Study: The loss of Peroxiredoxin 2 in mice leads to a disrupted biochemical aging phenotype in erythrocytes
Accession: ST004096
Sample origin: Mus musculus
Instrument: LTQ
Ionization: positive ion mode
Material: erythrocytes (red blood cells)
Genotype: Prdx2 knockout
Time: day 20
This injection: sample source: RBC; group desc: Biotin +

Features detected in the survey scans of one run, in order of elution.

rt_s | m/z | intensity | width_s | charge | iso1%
288 | 680.6 | 4.9e4 | 2 | - | -
288 | 869.8 | 4.1e4 | 3 | - | -
288 | 266.2 | 4.0e4 | 2 | - | -
288 | 857.3 | 4.0e4 | 2 | 1 | 37
288 | 866.1 | 4.0e4 | 1 | - | -
288 | 570.3 | 3.8e4 | 2 | - | -
288 | 423.2 | 2.1e4 | 3 | - | -
288 | 856.2 | 2.0e4 | 3 | - | -
288 | 361.1 | 1.4e4 | 2 | - | -
288 | 367.3 | 1.3e4 | 5 | - | -
289 | 175.0 | 6.2e4 | 76 | - | -
289 | 583.9 | 6.0e4 | 2 | 1 | 57
289 | 883.5 | 5.7e4 | 2 | 1 | 48
289 | 695.0 | 5.5e4 | 2 | - | -
289 | 598.5 | 3.2e4 | 3 | - | -
289 | 451.2 | 1.3e4 | 3 | - | -
289 | 425.6 | 1.3e4 | 2 | - | -
289 | 589.6 | 5.4e4 | 3 | - | -
289 | 898.9 | 4.2e4 | 2 | - | -
289 | 894.4 | 3.9e4 | 2 | - | -
289 | 875.5 | 2.5e4 | 2 | - | -
289 | 312.1 | 1.5e4 | 3 | - | -
289 | 470.3 | 1.3e4 | 2 | - | -
289 | 122.2 | 1.3e4 | 25 | - | -
289 | 337.0 | 1.2e4 | 3 | - | -
289 | 320.3 | 1.1e4 | 2 | - | -
289 | 348.2 | 9.8e3 | 3 | - | -
290 | 915.5 | 5.8e4 | 2 | 1 | 35
290 | 743.4 | 3.2e4 | 3 | - | -
290 | 532.0 | 3.0e4 | 3 | - | -
290 | 877.3 | 2.1e4 | 4 | - | -
290 | 733.6 | 6.2e4 | 2 | - | -
290 | 721.9 | 4.6e4 | 3 | - | -
290 | 755.9 | 3.2e4 | 2 | 1 | 70
290 | 751.4 | 2.5e4 | 2 | - | -
290 | 524.4 | 2.0e4 | 2 | - | -
290 | 523.1 | 1.8e4 | 3 | - | -
290 | 927.6 | 1.6e4 | 3 | - | -
290 | 747.8 | 5.6e4 | 1 | - | -
290 | 633.4 | 5.5e4 | 2 | - | -
290 | 644.1 | 5.2e4 | 2 | - | -
290 | 552.3 | 4.5e4 | 2 | 1 | 47
290 | 647.5 | 4.4e4 | 2 | - | -
290 | 767.6 | 3.1e4 | 4 | - | -
290 | 282.3 | 3.1e4 | 3 | - | -
290 | 548.1 | 2.2e4 | 2 | - | -
290 | 408.5 | 1.8e4 | 4 | - | -
290 | 529.7 | 1.3e4 | 3 | - | -
290 | 965.5 | 1.2e4 | 3 | - | -
291 | 559.4 | 4.6e4 | 2 | - | -
291 | 557.5 | 4.6e4 | 2 | - | -
291 | 657.5 | 4.4e4 | 3 | - | -
291 | 563.9 | 3.8e4 | 2 | - | -
291 | 665.2 | 3.5e4 | 2 | - | -
291 | 558.4 | 3.5e4 | 2 | - | -
291 | 571.1 | 2.7e4 | 2 | - | -
291 | 784.1 | 2.5e4 | 2 | - | -
291 | 338.3 | 1.7e4 | 2 | - | -
291 | 351.2 | 9.9e3 | 4 | - | -
291 | 658.2 | 5.1e4 | 2 | - | -
291 | 678.7 | 4.6e4 | 2 | - | -
291 | 671.4 | 3.7e4 | 2 | - | -
291 | 672.3 | 3.2e4 | 2 | - | -
291 | 673.3 | 2.9e4 | 2 | - | -
291 | 809.1 | 1.7e4 | 3 | - | -
292 | 569.4 | 6.0e4 | 3 | - | -
292 | 823.6 | 3.8e4 | 2 | - | -
292 | 590.4 | 3.3e4 | 2 | - | -
292 | 670.8 | 3.1e4 | 3 | - | -
292 | 813.0 | 2.3e4 | 2 | - | -
292 | 368.4 | 1.8e4 | 2 | - | -
292 | 800.3 | 1.8e4 | 3 | - | -
292 | 506.1 | 1.2e4 | 4 | - | -
292 | 700.8 | 4.3e4 | 3 | - | -
292 | 825.0 | 3.1e4 | 2 | - | -
292 | 591.3 | 2.9e4 | 3 | - | -
292 | 619.8 | 2.9e4 | 3 | - | -
292 | 596.0 | 2.8e4 | 3 | - | -
292 | 707.0 | 2.2e4 | 2 | - | -
292 | 834.8 | 1.7e4 | 2 | - | -
292 | 634.0 | 1.6e4 | 3 | - | -
292 | 435.5 | 1.3e4 | 5 | - | -
292 | 703.5 | 5.0e4 | 3 | - | -
292 | 603.4 | 4.4e4 | 2 | - | -
292 | 715.7 | 2.6e4 | 3 | - | -
292 | 706.5 | 2.1e4 | 3 | - | -
292 | 355.2 | 1.9e4 | 8 | - | -
292 | 845.5 | 1.0e4 | 5 | - | -
293 | 411.7 | 6.1e4 | 6 | - | -
293 | 826.1 | 6.1e4 | 2 | - | -
293 | 637.3 | 6.0e4 | 2 | - | -
293 | 290.2 | 5.6e4 | 2 | - | -
293 | 459.4 | 3.3e4 | 2 | 1 | 21
293 | 445.3 | 3.3e4 | 3 | - | -
293 | 433.3 | 2.4e4 | 3 | - | -
293 | 447.4 | 2.3e4 | 4 | - | -
293 | 521.5 | 1.9e4 | 3 | 1 | 50
293 | 804.4 | 1.5e4 | 4 | - | -
293 | 347.2 | 1.3e4 | 6 | - | -
293 | 477.4 | 1.3e4 | 3 | - | -
293 | 496.7 | 1.2e4 | 4 | - | -
293 | 369.4 | 1.2e4 | 6 | - | -
293 | 411.0 | 4.6e4 | 8 | - | -
294 | 832.9 | 3.8e4 | 3 | - | -
294 | 895.0 | 1.9e4 | 2 | - | -
294 | 836.0 | 1.7e4 | 4 | - | -
294 | 370.2 | 1.4e4 | 2 | - | -
294 | 887.7 | 1.3e4 | 5 | - | -
294 | 700.2 | 1.0e4 | 3 | - | -
294 | 423.3 | 1.1e4 | 4 | - | -
294 | 311.2 | 9.9e3 | 3 | - | -
294 | 404.0 | 5.9e4 | 2 | - | -
294 | 405.0 | 3.1e4 | 2 | - | -
294 | 480.3 | 9.9e3 | 2 | - | -
294 | 472.3 | 9.4e3 | 4 | - | -
295 | 255.2 | 4.2e4 | 3 | - | -
295 | 488.2 | 4.1e4 | 3 | - | -
295 | 284.1 | 3.1e4 | 3 | - | -
295 | 839.0 | 1.8e4 | 5 | - | -
295 | 623.5 | 1.4e4 | 2 | - | -
295 | 686.2 | 2.8e4 | 2 | 1 | 40
295 | 692.5 | 1.9e4 | 3 | - | -
295 | 640.9 | 1.5e4 | 2 | - | -
295 | 574.3 | 1.5e4 | 2 | - | -
295 | 859.5 | 1.1e4 | 3 | - | -
296 | 227.1 | 4.1e4 | 4 | - | -
296 | 882.3 | 3.0e4 | 4 | - | -
296 | 937.3 | 2.7e4 | 5 | 1 | 55
296 | 900.3 | 2.0e4 | 2 | - | -
296 | 334.2 | 1.8e4 | 2 | - | -
296 | 627.3 | 1.2e4 | 3 | - | -
296 | 439.2 | 9.6e3 | 4 | - | -
296 | 498.2 | 6.0e4 | 4 | 1 | 30
296 | 503.4 | 5.5e4 | 3 | - | -
296 | 344.3 | 5.4e4 | 1 | - | -
296 | 288.2 | 3.9e4 | 2 | - | -
296 | 266.1 | 1.7e4 | 6 | - | -
296 | 825.0 | 1.6e4 | 2 | - | -
296 | 830.8 | 1.4e4 | 3 | - | -
296 | 510.3 | 9.6e3 | 3 | - | -
297 | 304.2 | 5.9e4 | 2 | - | -
297 | 586.3 | 3.7e4 | 3 | - | -
297 | 943.7 | 1.9e4 | 6 | - | -
297 | 662.3 | 1.2e4 | 4 | - | -
297 | 481.2 | 1.1e4 | 8 | - | -
297 | 588.3 | 9.1e3 | 3 | - | -
297 | 559.5 | 9.1e3 | 4 | - | -
297 | 591.4 | 4.8e4 | 2 | 1 | 46
297 | 399.3 | 4.7e4 | 3 | - | -
297 | 378.3 | 3.2e4 | 2 | - | -
297 | 518.2 | 3.1e4 | 3 | 1 | 34
297 | 886.9 | 2.4e4 | 4 | - | -
297 | 885.3 | 2.3e4 | 2 | - | -
297 | 942.8 | 2.0e4 | 3 | - | -
297 | 607.1 | 1.6e4 | 2 | - | -
297 | 803.0 | 9.6e3 | 4 | - | -
297 | 948.0 | 2.7e4 | 2 | - | -
297 | 361.3 | 2.1e4 | 3 | - | -
297 | 635.5 | 1.8e4 | 5 | - | -
297 | 679.5 | 1.7e4 | 4 | - | -
297 | 222.2 | 1.7e4 | 20 | - | -
297 | 384.3 | 1.2e4 | 3 | - | -
298 | 346.1 | 4.2e4 | 3 | - | -
298 | 854.4 | 2.6e4 | 2 | - | -
298 | 344.8 | 2.4e4 | 3 | - | -
298 | 848.0 | 2.1e4 | 6 | - | -
298 | 437.1 | 1.5e4 | 2 | - | -
298 | 480.7 | 1.3e4 | 4 | - | -
298 | 674.3 | 1.3e4 | 3 | - | -
298 | 760.9 | 1.1e4 | 3 | - | -
298 | 107.1 | 1.1e4 | 11 | - | -
298 | 347.1 | 3.2e4 | 2 | - | -
298 | 473.4 | 1.9e4 | 3 | - | -
298 | 348.1 | 1.7e4 | 4 | - | -
298 | 789.5 | 1.2e4 | 5 | - | -
298 | 614.3 | 9.8e3 | 9 | - | -
298 | 443.4 | 8.9e3 | 3 | - | -
299 | 544.2 | 2.1e4 | 2 | - | -
299 | 977.1 | 1.7e4 | 4 | - | -
299 | 414.3 | 1.4e4 | 5 | - | -
299 | 522.1 | 1.0e4 | 5 | - | -
299 | 113.2 | 1.5e4 | 11 | - | -
299 | 971.7 | 1.1e4 | 3 | - | -
299 | 411.3 | 5.7e4 | 6 | - | -
299 | 576.2 | 3.2e4 | 2 | 1 | 39
299 | 630.1 | 1.8e4 | 3 | 1 | 49
299 | 608.3 | 1.4e4 | 3 | 1 | 45
299 | 578.5 | 1.2e4 | 3 | - | -
299 | 792.5 | 9.4e3 | 6 | - | -
300 | 676.3 | 1.3e4 | 3 | - | -
300 | 916.6 | 1.2e4 | 3 | - | -
300 | 827.0 | 1.1e4 | 7 | 1 | 78
300 | 311.2 | 6.3e4 | 2 | - | -
300 | 711.3 | 2.8e4 | 2 | - | -
300 | 706.2 | 2.2e4 | 3 | 1 | 31
300 | 386.2 | 1.9e4 | 3 | - | -
300 | 505.4 | 1.8e4 | 8 | - | -
300 | 524.9 | 1.4e4 | 1 | - | -
300 | 541.6 | 1.2e4 | 10 | - | -
300 | 637.6 | 9.8e3 | 7 | - | -
300 | 617.3 | 9.2e3 | 4 | - | -
300 | 941.0 | 9.1e3 | 3 | - | -
301 | 561.3 | 4.4e4 | 3 | - | -
301 | 512.2 | 3.4e4 | 3 | - | -
301 | 605.4 | 3.3e4 | 2 | - | -
301 | 463.4 | 1.5e4 | 9 | - | -
301 | 506.4 | 1.2e4 | 5 | - | -
301 | 677.3 | 1.0e4 | 4 | - | -
301 | 811.6 | 2.9e4 | 10 | - | -
301 | 437.2 | 2.8e4 | 2 | 1 | 34
301 | 242.2 | 2.7e4 | 5 | - | -
301 | 517.3 | 2.1e4 | 2 | - | -
301 | 648.4 | 1.4e4 | 3 | - | -
301 | 657.0 | 1.3e4 | 2 | - | -
301 | 672.7 | 8.8e3 | 3 | - | -
302 | 432.1 | 4.4e4 | 2 | - | -
302 | 410.1 | 3.2e4 | 9 | - | -
302 | 527.4 | 1.3e4 | 5 | - | -
302 | 610.1 | 1.1e4 | 5 | - | -
302 | 491.3 | 9.6e3 | 3 | - | -
302 | 247.3 | 5.6e4 | 2 | - | -
302 | 689.9 | 2.7e4 | 1 | - | -
302 | 670.4 | 1.5e4 | 2 | - | -
302 | 424.2 | 1.0e4 | 5 | - | -
303 | 243.1 | 6.2e4 | 3 | - | -
303 | 333.4 | 4.0e4 | 2 | - | -
303 | 334.1 | 2.8e4 | 3 | - | -
303 | 714.4 | 2.2e4 | 3 | - | -
303 | 805.3 | 1.4e4 | 6 | - | -
303 | 466.2 | 1.2e4 | 5 | - | -
303 | 690.4 | 4.4e4 | 2 | 1 | 53
303 | 715.0 | 2.3e4 | 3 | - | -
303 | 451.1 | 1.5e4 | 3 | - | -
303 | 406.4 | 1.4e4 | 5 | - | -
303 | 605.4 | 6.0e4 | 2 | 1 | 49
303 | 561.3 | 4.9e4 | 2 | 1 | 32
303 | 326.4 | 4.5e4 | 2 | - | -
303 | 276.1 | 4.0e4 | 2 | - | -
303 | 649.5 | 4.0e4 | 2 | 1 | 38
303 | 600.3 | 3.8e4 | 2 | 1 | 60
303 | 644.3 | 3.7e4 | 2 | 1 | 50
303 | 556.3 | 3.0e4 | 4 | 1 | 58
303 | 693.4 | 2.3e4 | 2 | 1 | 52
303 | 687.8 | 2.0e4 | 3 | - | -
303 | 688.4 | 1.8e4 | 3 | - | -
303 | 352.2 | 1.7e4 | 11 | - | -
303 | 647.7 | 1.4e4 | 4 | - | -
304 | 263.2 | 4.9e4 | 2 | - | -
304 | 214.2 | 4.8e4 | 2 | - | -
304 | 412.0 | 4.5e4 | 5 | - | -
304 | 686.4 | 4.1e4 | 4 | - | -
304 | 281.2 | 2.9e4 | 10 | - | -
304 | 793.3 | 2.7e4 | 2 | - | -
304 | 407.3 | 2.2e4 | 4 | - | -
304 | 625.1 | 1.9e4 | 4 | - | -
304 | 607.4 | 1.9e4 | 2 | - | -
304 | 638.4 | 1.3e4 | 2 | - | -
304 | 777.1 | 1.2e4 | 6 | - | -
304 | 814.4 | 1.1e4 | 3 | - | -
304 | 590.2 | 1.1e4 | 3 | - | -
304 | 708.5 | 1.0e4 | 2 | - | -
304 | 780.3 | 8.9e3 | 4 | - | -
304 | 219.1 | 2.8e4 | 21 | - | -
304 | 431.4 | 2.6e4 | 5 | - | -
304 | 686.6 | 2.5e4 | 2 | - | -
304 | 616.2 | 1.3e4 | 3 | - | -
305 | 160.4 | 4.6e4 | 2 | - | -
305 | 284.2 | 4.0e4 | 3 | - | -
305 | 341.1 | 1.9e4 | 8 | - | -
305 | 806.4 | 1.7e4 | 3 | - | -
305 | 565.5 | 1.4e4 | 4 | - | -
305 | 604.1 | 1.3e4 | 3 | - | -
305 | 536.3 | 1.2e4 | 5 | - | -
305 | 154.2 | 1.1e4 | 13 | - | -
305 | 449.0 | 1.1e4 | 4 | - | -
305 | 521.4 | 1.0e4 | 4 | - | -
305 | 285.3 | 6.1e4 | 2 | - | -
305 | 435.3 | 5.4e4 | 2 | - | -
305 | 255.2 | 4.1e4 | 9 | - | -
305 | 299.2 | 4.1e4 | 6 | - | -
305 | 294.1 | 3.9e4 | 8 | - | -
305 | 371.7 | 2.4e4 | 2 | - | -
305 | 386.1 | 1.9e4 | 2 | - | -
305 | 587.9 | 1.4e4 | 3 | - | -
305 | 456.2 | 1.4e4 | 9 | - | -
305 | 696.3 | 1.4e4 | 3 | - | -
305 | 569.1 | 1.3e4 | 2 | - | -
305 | 748.6 | 9.1e3 | 4 | - | -
305 | 286.1 | 5.6e4 | 2 | - | -
305 | 270.2 | 3.8e4 | 8 | - | -
305 | 716.2 | 2.6e4 | 1 | - | -
305 | 529.4 | 2.5e4 | 4 | - | -
305 | 500.2 | 2.4e4 | 3 | - | -
305 | 443.5 | 1.5e4 | 7 | - | -
305 | 430.3 | 1.3e4 | 5 | - | -
305 | 768.1 | 1.2e4 | 4 | - | -
306 | 855.6 | 4.8e4 | 2 | - | -
306 | 460.1 | 4.7e4 | 2 | - | -
306 | 453.3 | 4.1e4 | 2 | - | -
306 | 528.2 | 4.0e4 | 3 | - | -
306 | 415.2 | 3.5e4 | 2 | - | -
306 | 402.4 | 3.4e4 | 4 | - | -
306 | 830.8 | 3.4e4 | 3 | - | -
306 | 850.2 | 3.3e4 | 4 | - | -
306 | 447.2 | 3.0e4 | 3 | - | -
306 | 414.3 | 2.5e4 | 3 | - | -
306 | 848.6 | 2.3e4 | 3 | - | -
306 | 784.4 | 2.0e4 | 3 | - | -
306 | 523.1 | 1.8e4 | 5 | - | -
306 | 501.3 | 1.4e4 | 5 | - | -
306 | 752.4 | 1.3e4 | 3 | - | -
306 | 524.4 | 1.3e4 | 5 | - | -
306 | 709.8 | 1.1e4 | 4 | - | -
306 | 563.4 | 3.3e4 | 3 | - | -
306 | 372.3 | 2.3e4 | 8 | - | -
306 | 629.1 | 1.8e4 | 2 | - | -
306 | 551.5 | 1.4e4 | 4 | - | -
306 | 691.9 | 1.3e4 | 7 | - | -
306 | 516.1 | 1.3e4 | 3 | - | -
306 | 765.7 | 1.2e4 | 3 | - | -
306 | 786.7 | 1.1e4 | 2 | - | -
306 | 566.6 | 1.0e4 | 4 | - | -
307 | 313.1 | 3.4e4 | 16 | - | -
307 | 343.2 | 2.9e4 | 14 | - | -
307 | 295.2 | 2.8e4 | 14 | - | -
307 | 558.2 | 2.6e4 | 5 | 1 | 59
307 | 289.1 | 2.4e4 | 10 | - | -
307 | 853.8 | 2.3e4 | 2 | 1 | 86
307 | 830.0 | 2.3e4 | 4 | - | -
307 | 561.6 | 2.3e4 | 4 | - | -
307 | 575.5 | 2.0e4 | 3 | - | -
307 | 516.5 | 1.3e4 | 6 | - | -
307 | 628.2 | 9.9e3 | 6 | - | -
307 | 310.0 | 6.3e4 | 2 | - | -
307 | 330.1 | 6.1e4 | 4 | - | -
307 | 416.2 | 4.4e4 | 3 | - | -
307 | 835.8 | 3.2e4 | 2 | 1 | 71
307 | 680.8 | 1.5e4 | 6 | - | -
307 | 725.4 | 1.2e4 | 4 | - | -
307 | 598.5 | 1.2e4 | 3 | - | -
307 | 650.4 | 1.1e4 | 2 | - | -
307 | 578.9 | 1.1e4 | 5 | - | -
307 | 273.2 | 5.5e4 | 5 | - | -
307 | 353.6 | 4.6e4 | 5 | - | -
307 | 450.0 | 2.8e4 | 6 | - | -
307 | 517.3 | 2.1e4 | 9 | - | -
307 | 659.3 | 2.0e4 | 3 | - | -
307 | 470.3 | 2.0e4 | 9 | - | -
307 | 362.4 | 1.7e4 | 2 | - | -
307 | 804.0 | 1.4e4 | 5 | - | -
307 | 572.9 | 1.3e4 | 4 | - | -
307 | 730.4 | 1.2e4 | 4 | - | -
308 | 477.9 | 5.7e4 | 6 | - | -
308 | 835.0 | 5.5e4 | 4 | 1 | 55
308 | 614.3 | 4.2e4 | 4 | - | -
308 | 392.1 | 4.0e4 | 4 | - | -
308 | 859.1 | 3.3e4 | 5 | 1 | 70
308 | 309.3 | 3.2e4 | 4 | - | -
308 | 259.2 | 3.0e4 | 4 | - | -
308 | 707.6 | 3.0e4 | 3 | - | -
308 | 104.2 | 2.9e4 | 4 | - | -
308 | 658.2 | 2.8e4 | 4 | - | -
308 | 548.3 | 2.8e4 | 4 | - | -
308 | 393.2 | 2.6e4 | 7 | - | -
308 | 519.3 | 2.5e4 | 6 | - | -
308 | 832.2 | 2.2e4 | 6 | - | -
308 | 520.2 | 2.2e4 | 2 | - | -
308 | 802.6 | 2.1e4 | 5 | - | -
308 | 491.5 | 2.0e4 | 10 | - | -
308 | 483.2 | 1.9e4 | 3 | - | -
308 | 376.1 | 1.8e4 | 2 | - | -
308 | 656.7 | 1.8e4 | 5 | - | -
308 | 906.0 | 1.8e4 | 4 | - | -
308 | 703.5 | 1.7e4 | 6 | - | -
308 | 266.1 | 1.7e4 | 5 | - | -
308 | 467.4 | 1.7e4 | 3 | - | -
308 | 829.5 | 1.6e4 | 6 | - | -
308 | 448.3 | 1.4e4 | 10 | - | -
308 | 469.6 | 1.4e4 | 2 | - | -
308 | 576.5 | 1.4e4 | 4 | - | -
308 | 800.6 | 1.3e4 | 3 | - | -
308 | 546.1 | 1.2e4 | 3 | - | -
308 | 815.5 | 1.2e4 | 2 | - | -
308 | 431.3 | 5.8e4 | 3 | - | -
308 | 663.3 | 5.6e4 | 3 | 1 | 38
308 | 442.4 | 4.9e4 | 4 | - | -
308 | 314.2 | 4.7e4 | 2 | - | -
308 | 806.4 | 4.6e4 | 2 | - | -
308 | 345.1 | 4.2e4 | 2 | - | -
308 | 305.2 | 3.9e4 | 3 | - | -
308 | 686.8 | 3.8e4 | 2 | - | -
308 | 619.4 | 3.8e4 | 4 | 1 | 47
308 | 272.2 | 3.8e4 | 5 | - | -
308 | 455.1 | 3.8e4 | 2 | - | -
308 | 316.2 | 3.7e4 | 3 | - | -
308 | 333.1 | 3.5e4 | 4 | - | -
308 | 334.1 | 3.5e4 | 4 | - | -
308 | 678.6 | 3.4e4 | 4 | 1 | 63
308 | 335.2 | 3.3e4 | 5 | - | -
308 | 327.3 | 3.2e4 | 8 | - | -
